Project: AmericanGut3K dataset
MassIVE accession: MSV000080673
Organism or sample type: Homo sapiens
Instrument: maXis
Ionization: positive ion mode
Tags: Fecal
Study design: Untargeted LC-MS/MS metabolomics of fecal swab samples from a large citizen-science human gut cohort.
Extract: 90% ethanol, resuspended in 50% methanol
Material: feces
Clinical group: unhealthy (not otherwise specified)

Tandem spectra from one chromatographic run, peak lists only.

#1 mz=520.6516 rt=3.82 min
80.053 (9)
87.044 (9)
89.058 (77)
90.062 (4)
102.066 (9)
103.035 (4)
124.077 (13)
133.084 (100)
139.110 (4)
144.075 (6)
146.091 (19)
155.099 (24)
157.091 (5)
166.090 (13)
168.102 (10)
177.110 (61)
178.115 (9)
181.096 (6)
185.118 (5)
190.117 (6)
195.060 (4)
199.121 (11)
221.144 (12)
233.126 (4)
256.145 (6)
265.165 (8)
266.180 (8)
267.172 (5)
271.137 (5)
298.171 (4)
306.140 (4)
327.202 (5)
349.178 (7)
481.260 (5)
503.332 (6)
518.294 (8)

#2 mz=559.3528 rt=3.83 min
89.056 (11)
133.083 (11)
166.088 (5)
177.111 (5)
197.116 (7)
215.125 (100)
216.129 (13)
221.139 (5)
259.154 (10)
303.179 (11)
347.203 (6)
523.312 (20)
524.316 (4)
541.321 (19)
542.328 (6)
557.312 (8)
557.643 (7)
559.347 (12)

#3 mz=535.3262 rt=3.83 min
80.052 (21)
87.041 (11)
89.057 (100)
90.059 (8)
102.065 (20)
103.037 (5)
115.073 (6)
124.078 (29)
131.066 (9)
133.084 (90)
142.094 (8)
146.090 (15)
155.097 (21)
164.101 (7)
166.087 (13)
168.105 (11)
175.059 (6)
175.086 (7)
177.111 (95)
185.115 (11)
188.103 (7)
190.097 (5)
190.117 (6)
198.922 (5)
199.123 (32)
207.054 (8)
221.138 (38)
239.148 (5)
243.148 (7)
244.152 (5)
254.145 (7)
265.161 (13)
437.224 (6)
463.795 (6)
532.960 (7)
533.260 (41)

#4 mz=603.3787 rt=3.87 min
89.057 (9)
133.083 (11)
177.108 (6)
197.115 (11)
215.126 (100)
216.129 (9)
259.151 (19)
303.177 (20)
347.206 (6)
435.257 (4)
567.337 (19)
568.338 (9)
585.349 (24)
586.352 (6)
601.325 (6)
601.679 (8)
603.378 (33)

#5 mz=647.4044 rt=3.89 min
89.056 (8)
133.083 (9)
215.126 (100)
216.129 (12)
259.154 (10)
303.178 (12)
347.202 (5)
611.366 (10)
629.373 (14)
630.375 (5)
647.404 (18)

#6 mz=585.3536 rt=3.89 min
80.055 (9)
87.044 (20)
89.057 (54)
113.059 (12)
124.078 (27)
133.085 (68)
144.075 (13)
146.093 (9)
155.099 (12)
164.106 (11)
166.090 (11)
175.099 (10)
177.108 (63)
180.096 (10)
188.102 (22)
210.127 (14)
215.126 (100)
216.144 (12)
221.137 (43)
232.126 (22)
233.093 (10)
237.135 (8)
243.147 (13)
254.144 (12)
257.821 (9)
260.163 (9)
285.849 (14)
303.191 (9)
309.191 (13)
347.213 (11)
397.241 (10)
479.282 (10)
567.336 (26)
581.281 (9)
582.327 (19)
583.296 (10)

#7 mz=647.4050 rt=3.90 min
133.083 (9)
215.126 (100)
216.131 (7)
259.153 (20)
303.177 (14)
611.363 (10)
629.373 (10)
630.384 (7)
647.407 (23)

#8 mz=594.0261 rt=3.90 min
80.052 (15)
87.042 (9)
89.058 (73)
91.068 (8)
102.067 (18)
124.078 (8)
131.064 (15)
132.069 (9)
133.084 (100)
146.090 (28)
151.043 (8)
155.096 (45)
175.096 (10)
177.108 (69)
199.122 (38)
208.147 (8)
210.116 (15)
221.135 (35)
232.124 (25)
243.152 (11)
264.182 (9)
280.151 (14)
283.177 (15)
293.178 (10)
299.173 (45)
300.177 (33)
305.097 (10)
309.193 (8)
316.853 (8)
327.193 (8)
378.177 (8)
422.220 (9)
468.253 (10)
471.280 (11)
591.313 (38)
592.315 (17)

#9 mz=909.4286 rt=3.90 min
81.033 (6)
89.058 (6)
97.064 (5)
155.059 (6)
166.090 (13)
179.124 (6)
191.103 (7)
197.129 (5)
247.063 (5)
250.137 (6)
251.156 (6)
259.149 (6)
289.198 (6)
294.196 (5)
377.227 (8)
388.203 (5)
414.170 (8)
437.200 (6)
442.254 (5)
472.795 (5)
492.754 (6)
506.195 (6)
589.252 (6)
597.308 (6)
601.248 (5)
643.257 (27)
657.083 (5)
704.220 (5)
734.645 (8)
735.213 (5)
757.357 (7)
786.023 (7)
810.391 (5)
889.457 (6)
907.581 (9)
909.423 (100)

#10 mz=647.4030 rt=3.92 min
89.057 (4)
125.094 (5)
133.083 (10)
177.110 (4)
197.114 (7)
215.126 (100)
216.129 (9)
259.154 (11)
303.176 (17)
611.367 (7)
629.375 (18)
647.400 (25)

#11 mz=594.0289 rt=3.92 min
89.057 (57)
107.069 (16)
117.090 (21)
124.079 (40)
133.085 (83)
151.035 (13)
151.076 (18)
175.087 (13)
177.110 (70)
178.113 (15)
180.099 (13)
190.104 (13)
199.127 (22)
210.115 (18)
213.058 (16)
221.135 (31)
223.140 (15)
239.154 (15)
243.149 (13)
257.127 (14)
261.127 (14)
264.152 (13)
265.163 (15)
299.175 (80)
300.178 (50)
305.096 (14)
327.167 (21)
343.171 (17)
345.178 (14)
349.197 (15)
389.291 (15)
405.209 (16)
470.268 (34)
543.301 (17)
591.315 (100)
592.296 (18)

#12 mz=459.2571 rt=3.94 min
89.058 (18)
91.052 (7)
95.084 (7)
102.065 (8)
109.059 (6)
115.076 (6)
132.079 (6)
133.064 (12)
153.090 (6)
167.102 (5)
183.122 (6)
193.070 (6)
199.133 (17)
212.079 (6)
221.134 (9)
230.120 (6)
251.081 (6)
253.943 (8)
262.113 (6)
275.193 (8)
279.201 (9)
286.920 (6)
334.144 (7)
343.087 (5)
343.223 (6)
345.183 (8)
361.175 (8)
378.247 (7)
384.299 (8)
419.313 (7)
426.272 (7)
439.213 (6)
442.240 (6)
451.671 (6)
457.252 (12)
459.258 (100)

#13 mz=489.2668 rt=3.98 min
87.045 (18)
89.057 (74)
102.066 (14)
124.074 (9)
133.081 (11)
146.093 (21)
147.048 (12)
150.088 (9)
155.096 (19)
165.116 (9)
172.075 (8)
177.106 (15)
180.099 (15)
180.984 (11)
185.008 (11)
188.065 (9)
188.101 (25)
199.122 (10)
208.057 (13)
221.134 (11)
227.143 (10)
229.035 (9)
232.131 (10)
235.790 (10)
260.053 (10)
265.162 (14)
287.181 (11)
292.210 (9)
294.154 (10)
338.699 (9)
348.126 (9)
356.063 (11)
387.117 (9)
415.181 (9)
461.228 (16)
489.265 (100)

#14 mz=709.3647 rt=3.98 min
87.041 (7)
89.055 (12)
133.084 (13)
152.113 (7)
171.113 (13)
177.089 (7)
188.113 (8)
208.115 (8)
212.102 (7)
213.152 (7)
215.126 (11)
216.131 (12)
226.090 (7)
229.133 (9)
239.164 (9)
243.062 (12)
255.071 (7)
284.154 (7)
311.195 (9)
339.139 (10)
343.118 (9)
383.228 (13)
449.166 (7)
457.111 (7)
460.241 (10)
494.443 (11)
517.002 (7)
639.168 (7)
674.399 (8)
680.081 (9)
693.406 (8)
699.420 (10)
706.448 (18)
706.759 (8)
707.365 (12)
709.361 (100)

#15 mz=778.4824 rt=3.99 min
89.059 (7)
97.098 (5)
133.083 (16)
197.116 (12)
215.126 (100)
216.125 (5)
259.156 (20)
303.180 (15)
347.207 (8)
391.235 (6)
392.235 (5)
435.257 (4)
524.309 (5)
617.576 (4)
661.416 (5)
717.423 (4)
761.449 (12)
762.456 (8)
778.485 (82)

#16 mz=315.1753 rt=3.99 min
119.087 (10)
123.080 (8)
127.035 (10)
133.066 (10)
142.154 (7)
146.019 (12)
147.088 (8)
149.009 (7)
149.055 (6)
168.948 (8)
190.037 (6)
206.052 (7)
210.064 (7)
212.121 (9)
213.094 (7)
224.143 (7)
225.083 (7)
229.006 (10)
230.957 (8)
244.137 (10)
250.178 (6)
252.138 (8)
254.989 (6)
256.086 (7)
256.135 (26)
270.150 (13)
273.173 (8)
277.215 (8)
279.230 (6)
281.247 (8)
282.092 (6)
289.084 (8)
299.122 (17)
313.153 (8)
313.190 (11)
315.178 (100)

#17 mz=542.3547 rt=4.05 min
89.057 (30)
133.084 (20)
134.091 (5)
135.070 (5)
147.049 (5)
153.085 (9)
166.071 (5)
166.092 (7)
173.120 (7)
175.090 (6)
177.107 (8)
191.107 (10)
199.130 (100)
200.136 (24)
203.074 (6)
221.143 (9)
229.138 (7)
232.130 (5)
241.076 (5)
245.295 (6)
263.154 (6)
265.157 (7)
267.801 (8)
314.142 (8)
335.140 (5)
337.105 (5)
347.825 (6)
373.281 (5)
387.229 (5)
403.093 (6)
507.259 (6)
507.314 (16)
525.293 (6)
535.594 (5)
539.260 (7)
542.357 (51)

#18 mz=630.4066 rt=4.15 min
87.039 (4)
89.057 (13)
117.092 (5)
133.084 (34)
147.118 (4)
168.106 (7)
177.110 (12)
199.131 (96)
200.137 (10)
243.158 (6)
376.230 (6)
595.366 (17)
630.405 (100)

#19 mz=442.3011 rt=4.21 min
119.083 (4)
133.084 (6)
143.103 (100)
144.106 (7)
177.111 (7)
316.152 (5)
385.313 (4)
425.275 (35)
440.228 (4)
442.299 (24)

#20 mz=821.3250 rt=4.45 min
89.057 (13)
117.086 (8)
177.117 (7)
219.063 (8)
237.075 (20)
287.105 (9)
304.178 (8)
371.222 (7)
377.139 (6)
424.264 (6)
429.112 (9)
429.276 (6)
430.116 (7)
431.128 (9)
437.969 (8)
441.213 (9)
463.250 (8)
465.192 (6)
518.008 (6)
553.064 (6)
585.267 (6)
591.374 (7)
615.355 (7)
636.519 (6)
640.251 (7)
765.909 (7)
789.413 (10)
795.700 (6)
806.468 (8)
811.216 (6)
812.870 (6)
817.363 (14)
818.384 (7)
818.515 (7)
819.481 (10)
821.318 (100)

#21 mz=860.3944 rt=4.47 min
119.080 (15)
169.089 (11)
169.105 (12)
174.091 (13)
209.135 (11)
379.311 (14)
381.227 (10)
385.091 (34)
385.887 (12)
396.992 (11)
410.116 (10)
419.247 (10)
421.257 (13)
429.119 (55)
430.880 (11)
442.936 (12)
467.313 (10)
473.140 (21)
487.275 (13)
489.287 (12)
544.147 (12)
560.793 (12)
563.214 (10)
595.342 (24)
597.309 (11)
669.507 (11)
679.276 (17)
707.049 (13)
767.442 (11)
841.455 (11)
856.544 (12)
857.340 (12)
857.418 (15)
857.451 (12)
858.597 (14)
860.393 (100)

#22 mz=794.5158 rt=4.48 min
97.063 (10)
117.087 (11)
128.133 (10)
134.085 (9)
143.085 (9)
143.105 (100)
149.062 (11)
177.032 (13)
184.126 (11)
213.776 (16)
221.158 (14)
255.084 (9)
257.225 (12)
292.209 (12)
293.184 (11)
299.001 (10)
383.163 (10)
391.304 (10)
414.259 (14)
438.732 (14)
486.183 (10)
573.077 (12)
640.307 (10)
777.504 (26)
778.429 (10)
778.483 (17)
790.405 (10)
790.529 (10)
791.265 (12)
791.324 (19)
791.478 (10)
792.255 (11)
792.436 (15)
792.486 (25)
792.977 (10)
794.513 (46)

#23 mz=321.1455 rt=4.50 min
116.036 (5)
117.973 (9)
119.084 (5)
131.003 (6)
144.091 (7)
145.011 (15)
153.121 (10)
157.100 (9)
173.063 (4)
173.088 (6)
173.133 (10)
193.038 (5)
205.093 (5)
211.077 (5)
221.081 (6)
241.178 (9)
249.084 (8)
255.206 (6)
263.132 (6)
274.878 (5)
281.015 (5)
287.163 (7)
288.072 (9)
290.129 (13)
305.119 (14)
318.995 (6)
319.114 (9)
319.222 (9)
321.145 (100)

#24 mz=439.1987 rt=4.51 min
97.053 (31)
123.098 (26)
126.092 (41)
135.074 (31)
135.115 (24)
141.068 (31)
143.109 (55)
146.101 (27)
149.093 (43)
159.116 (26)
171.110 (29)
177.118 (37)
183.070 (29)
193.128 (25)
197.135 (42)
210.111 (26)
212.140 (26)
217.048 (30)
217.158 (31)
237.142 (26)
257.166 (24)
259.154 (30)
264.125 (24)
281.238 (30)
297.127 (38)
319.159 (32)
321.161 (29)
340.104 (25)
343.184 (35)
346.063 (33)
346.243 (33)
379.166 (38)
405.253 (29)
405.281 (26)
435.061 (25)
437.246 (100)

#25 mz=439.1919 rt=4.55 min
98.101 (5)
119.085 (9)
125.094 (5)
133.080 (4)
145.106 (5)
148.065 (4)
161.115 (4)
165.155 (4)
173.129 (5)
177.125 (8)
179.135 (8)
191.113 (5)
199.110 (11)
219.093 (4)
225.155 (4)
241.180 (4)
256.180 (5)
259.132 (6)
265.108 (5)
273.198 (6)
279.201 (6)
319.147 (9)
319.181 (4)
330.173 (5)
379.168 (13)
380.182 (4)
385.309 (19)
386.309 (7)
390.726 (4)
403.228 (4)
403.315 (11)
405.294 (4)
408.866 (5)
417.053 (4)
436.918 (5)
439.189 (100)

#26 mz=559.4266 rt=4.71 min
89.053 (14)
99.086 (12)
117.088 (72)
124.078 (11)
133.042 (11)
133.094 (11)
135.098 (14)
139.072 (11)
143.110 (24)
175.133 (24)
177.110 (30)
187.075 (11)
187.138 (14)
201.159 (11)
207.145 (13)
214.125 (15)
232.973 (12)
233.073 (13)
233.170 (31)
251.186 (12)
255.214 (12)
265.179 (11)
291.208 (12)
345.094 (12)
359.741 (13)
367.248 (12)
447.295 (13)
454.019 (12)
465.359 (15)
466.242 (12)
471.018 (11)
488.335 (11)
495.220 (14)
541.388 (60)
557.293 (100)
559.424 (18)

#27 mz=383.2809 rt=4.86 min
171.136 (100)
172.140 (11)
365.252 (12)

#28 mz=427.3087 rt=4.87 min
171.136 (100)
172.139 (13)
409.278 (18)
410.282 (5)

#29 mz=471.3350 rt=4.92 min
171.136 (100)
172.139 (10)
453.305 (16)
454.309 (5)
471.336 (4)

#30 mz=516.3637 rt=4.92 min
89.058 (4)
133.084 (4)
171.136 (100)
172.139 (12)
497.332 (21)
498.335 (5)
514.358 (26)

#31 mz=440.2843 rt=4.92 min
171.136 (100)
172.138 (15)
440.283 (16)

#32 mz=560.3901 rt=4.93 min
89.057 (5)
133.083 (6)
171.136 (100)
172.140 (12)
541.358 (25)
542.361 (7)
558.384 (55)

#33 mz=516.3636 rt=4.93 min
133.083 (5)
171.136 (100)
172.139 (11)
497.331 (20)
498.335 (5)
514.358 (27)

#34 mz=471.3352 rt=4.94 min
171.136 (100)
172.139 (12)
453.305 (15)
454.310 (5)
471.333 (4)

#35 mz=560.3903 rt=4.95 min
89.057 (5)
133.084 (6)
171.136 (100)
172.139 (11)
541.357 (28)
542.361 (8)
558.385 (60)

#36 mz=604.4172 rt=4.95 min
89.057 (5)
133.084 (7)
171.136 (100)
172.140 (10)
585.384 (19)
586.388 (6)
602.411 (58)

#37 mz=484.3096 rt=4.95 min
171.137 (100)
172.140 (12)
467.288 (5)
484.312 (22)

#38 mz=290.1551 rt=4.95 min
87.038 (2)
120.962 (3)
123.081 (2)
125.056 (2)
127.005 (3)
127.107 (2)
139.044 (3)
145.016 (6)
161.063 (9)
163.029 (4)
171.137 (23)
174.073 (5)
179.860 (4)
181.036 (4)
184.209 (3)
189.041 (7)
195.054 (2)
196.084 (10)
202.950 (2)
205.090 (4)
207.053 (6)
215.081 (2)
218.096 (4)
225.065 (5)
227.101 (4)
233.076 (3)
234.074 (3)
239.097 (2)
242.248 (6)
249.088 (2)
251.078 (12)
251.122 (2)
269.155 (2)
277.093 (6)
277.134 (2)
290.154 (100)

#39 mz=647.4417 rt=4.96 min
89.057 (7)
133.084 (7)
171.136 (100)
172.140 (10)
629.412 (17)
630.413 (6)
647.441 (34)

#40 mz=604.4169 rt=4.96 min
89.057 (5)
133.084 (7)
171.136 (100)
172.140 (11)
585.384 (17)
586.388 (6)
602.411 (57)
